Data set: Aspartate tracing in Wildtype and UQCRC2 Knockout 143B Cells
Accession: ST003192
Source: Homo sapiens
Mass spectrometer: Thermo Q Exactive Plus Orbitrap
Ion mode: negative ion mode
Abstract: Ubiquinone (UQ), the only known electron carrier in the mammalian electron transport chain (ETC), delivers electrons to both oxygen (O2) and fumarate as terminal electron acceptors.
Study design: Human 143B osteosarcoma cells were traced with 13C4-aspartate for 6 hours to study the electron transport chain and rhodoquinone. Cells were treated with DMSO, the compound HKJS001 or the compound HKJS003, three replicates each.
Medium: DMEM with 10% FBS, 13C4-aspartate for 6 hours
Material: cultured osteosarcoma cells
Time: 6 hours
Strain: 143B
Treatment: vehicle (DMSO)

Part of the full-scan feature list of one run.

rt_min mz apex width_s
7.97 186.157 2.6e4 12
7.97 294.179 2.5e4 33
7.97 328.059 2.4e4 49
7.97 260.998 2.4e4 7
7.97 268.901 2.4e4 9
7.97 358.125 2.3e4 10
7.98 248.054 1.5e5 32
7.98 417.109 2.5e4 9
7.98 435.119 2.3e4 10
8.00 326.064 6.8e4 7
8.00 114.030 4.8e4 12
8.00 207.067 4.5e4 9
8.00 153.867 4.3e4 16
8.00 160.060 4.1e4 13
8.00 236.105 3.7e4 32
8.00 155.864 3.2e4 13
8.00 561.118 3.1e4 9
8.00 407.989 2.6e4 9
8.00 287.911 2.5e4 9
8.00 563.115 2.5e4 12
8.00 409.986 2.3e4 9
8.00 273.120 1.2e5 10
8.00 248.918 1.1e5 11
8.00 252.066 2.8e4 14
8.02 176.008 1.4e5 20
8.02 328.168 7.9e4 27
8.02 210.944 5.5e4 13
8.02 354.072 5.0e4 22
8.02 503.160 4.8e4 22
8.02 161.056 4.7e4 13
8.02 178.006 4.4e4 13
8.02 308.116 3.7e4 9
8.02 108.900 3.3e4 13
8.02 262.995 2.6e4 3
8.02 250.916 2.5e4 10
8.02 229.071 2.5e4 35
8.02 667.089 2.3e4 20
8.03 246.921 1.4e5 14
8.03 280.103 9.9e4 10
8.03 239.077 8.1e4 17
